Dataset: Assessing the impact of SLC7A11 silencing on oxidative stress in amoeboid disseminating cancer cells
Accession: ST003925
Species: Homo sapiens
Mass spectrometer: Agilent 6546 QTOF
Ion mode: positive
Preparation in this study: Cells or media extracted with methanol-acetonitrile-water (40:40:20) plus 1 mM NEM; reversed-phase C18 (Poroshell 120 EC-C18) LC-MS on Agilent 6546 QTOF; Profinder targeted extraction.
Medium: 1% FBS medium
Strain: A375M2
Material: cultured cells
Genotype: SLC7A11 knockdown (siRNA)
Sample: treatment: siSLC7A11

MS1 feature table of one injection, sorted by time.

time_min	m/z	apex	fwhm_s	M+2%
9.28	299.995	6.1e3	15	-
9.28	361.967	5.9e3	14	-
9.28	699.119	5.9e3	6	-
9.28	683.038	5.7e3	13	-
9.28	594.841	5.0e3	20	-
9.29	452.149	2.0e4	13	30
9.29	474.118	9.5e3	13	-
9.29	380.957	8.7e3	16	-
9.29	183.015	8.0e3	16	-
9.29	769.825	7.7e3	16	-
9.29	192.032	7.5e3	13	-
9.29	339.964	7.3e3	12	-
9.29	720.948	7.2e3	13	-
9.29	791.808	6.8e3	15	-
9.29	550.999	6.3e3	14	38
9.29	934.860	6.0e3	14	-
9.29	189.041	5.8e3	12	-
9.29	648.755	5.8e3	3	-
9.29	956.850	5.1e3	12	-
9.29	813.789	5.0e3	15	-
9.29	950.829	4.9e3	10	-
9.29	747.848	4.8e3	13	-
9.31	848.185	2.3e4	8	-
9.31	127.065	2.3e4	16	-
9.31	490.096	2.2e4	13	-
9.31	182.020	2.0e4	15	-
9.31	599.881	1.5e4	14	-
9.31	736.920	1.3e4	15	-
9.31	632.787	1.1e4	15	-
9.31	167.058	1.0e4	14	-
9.31	369.041	1.0e4	10	-
9.31	531.006	9.9e3	11	-
9.31	610.804	9.8e3	66	-
9.31	524.005	9.3e3	13	-
9.31	524.994	8.4e3	13	-
9.31	661.150	8.2e3	14	-
9.31	534.080	7.6e3	9	-
9.31	409.180	7.5e3	6	-
9.31	775.841	6.5e3	14	-
9.31	786.900	6.3e3	15	-
9.31	341.041	5.7e3	11	-
9.31	1013.221	5.4e3	6	-
9.31	738.030	5.4e3	14	-
9.31	722.933	5.2e3	14	-
9.31	492.094	4.9e3	13	-
9.31	912.880	4.7e3	14	-
9.31	676.754	4.5e3	12	-
9.33	577.899	2.3e4	15	-
9.33	331.085	1.9e4	14	-
9.33	714.941	1.8e4	14	-
9.33	533.937	1.6e4	15	-
9.33	418.877	1.4e4	19	-
9.33	440.859	1.1e4	16	-
9.33	621.863	9.9e3	15	-
9.33	572.992	8.8e3	15	-
9.33	758.903	8.4e3	15	-
9.33	764.914	7.0e3	16	-
9.33	753.860	6.7e3	15	-
9.33	698.964	6.2e3	14	-
9.33	752.887	6.2e3	15	-
9.33	513.093	5.7e3	14	-
9.33	700.955	5.7e3	13	-
9.33	462.840	5.7e3	16	-
9.33	599.385	5.5e3	8	-
9.33	797.821	5.4e3	13	-
9.33	956.841	5.0e3	15	-
9.33	934.875	4.5e3	14	-
9.34	363.990	2.1e4	14	-
9.34	677.128	9.2e3	15	-
9.34	112.978	9.1e3	17	-
9.34	190.033	8.8e3	9	-
9.34	333.070	8.5e3	15	-
9.34	124.042	6.6e3	17	-
9.34	142.014	6.6e3	15	-
9.34	267.100	6.3e3	8	-
9.34	671.112	5.8e3	14	-
9.34	266.104	5.7e3	14	-
9.34	487.044	5.6e3	13	-
9.34	616.819	5.0e3	21	-
9.34	780.890	4.5e3	9	-
9.36	401.938	2.0e4	17	-
9.36	124.060	1.0e4	16	-
9.36	112.006	8.6e3	17	-
9.36	155.153	5.7e3	7	-
9.38	316.210	8.7e3	7	-
9.38	163.070	5.1e3	4	-
9.41	114.090	2.3e4	7	-
9.43	182.926	4.5e3	8	-
9.44	218.938	1.5e4	100	-
9.44	187.095	5.3e3	6	-
9.46	407.186	1.4e4	7	-
9.46	180.071	7.7e3	6	-
9.46	315.012	4.7e3	5	-
9.46	521.037	4.7e3	6	-
9.48	372.120	2.4e4	6	-
9.48	251.101	1.1e4	5	-
9.48	109.942	8.5e3	91	-
9.48	200.937	5.9e3	63	-
9.48	351.090	5.5e3	6	-
9.48	120.044	4.5e3	5	-
9.49	107.048	1.4e4	7	-
9.49	165.053	1.4e4	6	-
9.49	196.916	1.1e4	13	-
9.49	134.059	7.3e3	6	-
9.51	359.761	1.7e4	5	-
9.51	414.839	6.4e3	91	-
9.51	718.515	5.2e3	4	-
9.51	201.101	5.1e3	47	-
9.53	198.140	1.1e4	7	-
9.53	370.158	8.9e3	5	-
9.53	143.080	6.9e3	7	-
9.53	287.096	6.7e3	6	-
9.53	992.019	5.8e3	14	-
9.53	169.132	5.1e3	6	-
9.53	457.041	4.8e3	5	-
9.54	113.022	2.2e4	26	-
9.54	195.111	1.0e4	9	-
9.54	432.278	9.5e3	7	-
9.54	756.117	9.4e3	13	-
9.54	290.580	8.8e3	13	-
9.54	810.040	8.3e3	13	-
9.54	970.034	8.2e3	13	32
9.54	307.098	8.0e3	12	-
9.54	300.070	6.5e3	12	-
9.54	775.093	6.2e3	13	-
9.54	774.093	5.7e3	14	-
9.54	371.107	4.8e3	11	-
9.56	794.072	1.4e4	14	22
9.56	133.031	8.6e3	5	-
9.56	986.002	6.6e3	13	-
9.56	227.101	5.1e3	8	-
9.56	599.133	4.9e3	12	-
9.56	598.128	4.8e3	7	-
9.58	602.146	2.1e4	14	-
9.58	246.168	1.9e4	6	-
9.58	948.054	1.2e4	14	19
9.58	297.086	8.2e3	6	-
9.58	128.070	5.9e3	14	-
9.58	992.011	5.7e3	13	-
9.58	1137.337	5.1e3	9	-
9.58	567.359	4.6e3	5	-
9.59	158.026	2.2e4	12	-
9.59	267.078	1.8e4	12	-
9.59	287.067	1.8e4	11	-
9.59	778.107	1.3e4	13	20
9.59	209.091	1.3e4	12	-
9.59	275.566	6.6e3	9	-
9.59	932.084	6.4e3	12	-
9.59	397.534	5.5e3	14	-
9.59	800.100	5.4e3	10	-
9.59	954.068	5.3e3	14	-
9.59	1115.357	5.0e3	9	-
9.59	113.005	5.0e3	12	-
9.59	949.053	4.6e3	13	-
9.61	291.093	2.4e4	7	-
9.61	370.104	2.2e4	12	-
9.61	340.257	1.4e4	8	-
9.61	455.157	1.4e4	12	-
9.61	405.523	1.1e4	12	-
9.61	255.095	1.0e4	14	-
9.61	212.036	9.7e3	13	-
9.61	816.053	7.2e3	14	-
9.61	624.127	7.0e3	13	-
9.61	421.165	6.7e3	5	-
9.61	800.087	6.5e3	14	-
9.61	204.038	6.0e3	15	-
9.61	758.105	6.0e3	12	-
9.61	618.112	5.9e3	12	-
9.61	201.077	5.7e3	6	-
9.61	272.184	5.6e3	5	-
9.61	416.109	5.4e3	15	-
9.61	317.542	5.2e3	13	-
9.61	757.117	5.1e3	10	57
9.61	311.156	4.6e3	6	-
9.61	289.211	4.5e3	5	-
9.63	261.089	1.3e4	7	-
9.63	277.078	1.2e4	6	-
9.63	317.235	8.0e3	5	-
9.63	410.818	5.9e3	16	-
9.63	386.550	5.5e3	11	-
9.63	932.093	4.6e3	6	-
9.64	127.072	6.5e3	38	-
9.64	136.061	6.5e3	19	-
9.64	633.464	6.3e3	5	-
9.64	541.280	5.1e3	7	-
9.68	147.091	1.7e4	7	-
9.68	451.212	1.4e4	6	-
9.68	283.071	1.2e4	6	-
9.68	569.220	8.5e3	6	-
9.68	176.979	6.4e3	34	-
9.69	410.816	6.8e3	95	-
9.69	319.169	5.5e3	5	-
9.71	171.112	7.5e3	8	-
9.71	121.050	5.5e3	43	-
9.73	251.101	8.6e3	7	-
9.73	118.122	5.9e3	5	-
9.74	476.303	1.1e4	6	-
9.74	429.141	7.0e3	9	-
9.74	233.890	5.5e3	62	-
9.74	236.909	5.4e3	12	-
9.76	102.942	8.2e3	91	-
9.76	255.943	5.3e3	28	-
9.78	214.926	1.8e4	8	-
9.78	117.930	1.7e4	76	-
9.78	302.890	8.1e3	92	-
9.78	213.072	7.1e3	9	-
9.78	264.130	5.4e3	5	-
9.78	184.154	5.0e3	4	-
9.79	200.928	7.2e3	91	-
9.79	212.088	5.4e3	6	-
9.81	565.280	5.5e3	5	-
9.81	648.750	5.4e3	22	-
9.83	619.411	9.5e3	5	-
9.83	158.968	7.5e3	62	-
9.84	282.891	8.6e3	77	-
9.86	613.246	9.7e3	6	-
9.88	144.174	1.8e4	6	-
9.88	495.238	1.4e4	6	-
9.88	300.215	9.7e3	6	-
9.88	269.111	9.1e3	10	-
9.89	198.939	2.2e4	97	-
9.89	246.933	1.4e4	122	-
9.89	196.915	1.2e4	22	-
9.89	239.124	4.7e3	6	-
9.91	126.935	1.2e4	100	-
9.91	520.329	1.1e4	5	-
9.91	498.801	7.2e3	6	-
9.91	541.259	4.9e3	5	-
9.93	334.220	1.7e4	5	-
9.93	352.933	5.6e3	49	-
9.93	224.885	5.0e3	12	-
9.94	278.905	5.5e3	61	-
9.94	416.226	5.2e3	8	-
9.98	288.179	1.3e4	5	-
9.98	609.305	5.7e3	5	-
9.99	195.112	5.1e3	9	-
10.01	118.946	8.4e3	92	-
10.01	657.272	7.6e3	5	-
10.01	370.159	5.7e3	6	-
10.01	319.068	5.0e3	5	-
10.01	133.031	4.7e3	4	-
10.03	297.086	2.0e4	6	-
10.03	239.966	1.1e4	97	-
10.03	118.927	7.9e3	97	-
10.03	396.896	7.8e3	34	-
10.03	186.057	7.8e3	6	-
10.03	202.085	6.2e3	5	-
10.04	295.125	1.9e4	5	-
10.04	732.494	7.3e3	6	-
10.04	218.909	6.8e3	91	-
10.04	110.008	6.7e3	92	-
10.04	200.899	4.8e3	63	-
10.06	539.264	1.4e4	5	-
10.06	180.079	4.8e3	4	-
10.06	1263.452	4.7e3	5	-
10.08	564.355	1.1e4	5	-
10.08	372.869	8.8e3	91	-
10.08	585.285	4.8e3	4	-
10.09	453.341	8.0e3	5	-
10.09	267.118	5.5e3	9	-
10.09	113.070	5.2e3	4	-
10.11	279.130	2.3e4	6	-
10.11	334.114	1.3e4	6	-
10.11	229.153	1.3e4	6	-
10.11	101.070	1.3e4	6	-
10.11	471.057	1.2e4	6	-
10.11	301.112	1.1e4	6	-
10.11	115.086	1.1e4	6	-
10.11	112.111	8.2e3	5	-
10.11	251.101	7.0e3	7	-
10.11	144.064	6.4e3	8	-
10.11	493.039	6.3e3	5	-
10.11	183.148	5.8e3	4	-
10.11	319.156	5.8e3	5	-
10.11	295.095	5.4e3	4	-
10.13	290.194	1.6e4	6	-
10.13	909.933	6.0e3	7	-
10.13	653.332	5.5e3	4	-
10.14	190.179	2.1e4	5	-
10.14	142.158	9.3e3	3	-
10.14	819.148	5.6e3	6	-
10.16	857.567	2.4e4	8	-
10.16	857.164	1.4e4	7	-
10.16	1071.578	1.3e4	9	-
10.16	857.868	1.2e4	7	-
10.16	1071.326	1.0e4	8	-
10.16	781.695	9.9e3	6	-
10.16	781.417	7.8e3	8	-
10.16	875.063	7.7e3	4	-
10.16	857.967	5.9e3	12	-
10.16	1072.074	5.8e3	8	-
10.16	1224.812	5.7e3	7	-
10.16	952.183	5.1e3	10	-
10.16	819.141	4.7e3	7	-
10.18	779.699	2.4e4	8	-
10.18	857.467	2.4e4	8	-
10.18	857.265	2.3e4	6	-
10.18	779.425	2.2e4	7	-
10.18	779.789	1.9e4	8	-
10.18	779.881	1.8e4	8	-
10.18	779.335	1.5e4	8	-
10.18	714.641	1.5e4	8	-
10.18	952.850	1.4e4	7	-
10.18	714.558	1.3e4	8	-
10.18	779.970	1.2e4	8	-
10.18	952.403	1.2e4	9	-
10.18	859.658	1.1e4	4	-
10.18	406.278	1.1e4	5	-
10.18	859.667	1.1e4	8	-
10.18	859.564	1.0e4	5	-
10.18	859.763	1.0e4	5	-
10.18	714.474	1.0e4	7	-
10.18	952.295	9.8e3	8	-
10.18	780.064	9.7e3	8	-
10.18	781.605	9.5e3	7	-
10.18	714.975	9.2e3	7	-
10.18	781.788	9.1e3	8	-
10.18	1224.522	9.0e3	8	-
10.18	1071.827	8.8e3	12	-
10.18	859.575	8.7e3	9	-
10.18	781.514	8.1e3	8	-
10.18	859.464	7.8e3	8	-
10.18	1072.090	7.8e3	4	-
10.18	779.244	7.7e3	9	-
10.18	957.625	7.6e3	4	-
10.18	1224.665	7.4e3	7	-
10.18	715.056	7.1e3	7	-
10.18	861.866	7.1e3	7	-
10.18	1071.202	7.1e3	7	-
10.18	953.064	7.0e3	8	-
10.18	954.853	6.9e3	7	-
10.18	857.065	6.9e3	8	-
10.18	954.961	6.8e3	9	-
10.18	957.397	6.5e3	5	-
10.18	1224.797	5.8e3	10	-
10.18	954.732	5.6e3	7	-
10.18	971.950	5.3e3	5	-
10.18	780.147	5.3e3	6	-
10.18	875.054	5.3e3	9	-
10.18	861.765	5.1e3	4	-
10.18	716.555	5.0e3	6	-
10.18	230.889	5.0e3	58	-
10.18	861.964	5.0e3	8	-
10.18	859.359	4.9e3	9	-
10.18	783.695	4.8e3	8	-
10.18	781.880	4.7e3	10	-
10.18	1074.203	4.5e3	6	-
10.19	952.516	1.8e4	9	-
10.19	714.725	1.7e4	8	-
10.19	1071.451	1.3e4	9	-
10.19	766.773	1.1e4	9	-
10.19	819.044	8.1e3	10	-
10.19	830.840	8.1e3	9	-
10.19	905.822	7.7e3	10	-
10.19	905.726	6.6e3	7	-
10.19	955.286	6.4e3	6	-
10.19	1245.495	6.0e3	7	-
10.19	972.069	5.9e3	4	-
10.19	1074.323	5.7e3	5	-
10.19	830.331	5.6e3	9	-
10.19	957.180	5.3e3	6	-
10.19	1074.336	4.9e3	10	-
10.19	1074.576	4.7e3	8	-
10.19	716.722	4.7e3	10	-
10.19	781.329	4.6e3	7	-
10.21	318.163	1.6e4	5	-
10.21	766.696	1.2e4	9	-
10.21	583.290	1.2e4	6	-
10.21	830.420	1.1e4	7	-
10.21	608.381	8.4e3	6	-
10.21	766.545	8.1e3	11	-
10.21	906.180	7.3e3	8	-
10.21	996.401	7.1e3	6	-
10.21	996.500	7.1e3	11	-
10.21	1245.368	6.8e3	4	-
10.21	1224.376	6.8e3	8	-
10.21	767.005	6.8e3	8	-
10.21	954.839	6.7e3	8	-
10.21	996.587	6.3e3	6	-
10.21	1245.245	5.8e3	7	-
10.21	830.918	5.8e3	11	-
10.21	1106.884	5.7e3	11	-
10.21	320.850	5.4e3	59	-
10.21	236.909	5.3e3	9	-
10.21	715.141	5.2e3	8	-
10.21	996.719	5.0e3	10	-
10.21	1224.657	4.7e3	11	-
10.21	1245.121	4.5e3	11	-
10.23	905.913	1.3e4	7	-
10.23	830.503	1.1e4	7	-
10.23	766.703	8.9e3	9	-
10.23	264.046	8.6e3	8	-
10.23	955.070	8.5e3	10	-
10.23	906.002	8.3e3	9	-
10.23	766.618	8.3e3	8	-
10.23	766.929	7.6e3	11	-
10.23	906.092	7.0e3	10	-
10.23	996.507	6.9e3	6	-
10.23	830.343	6.8e3	6	-
10.23	714.566	6.4e3	7	-
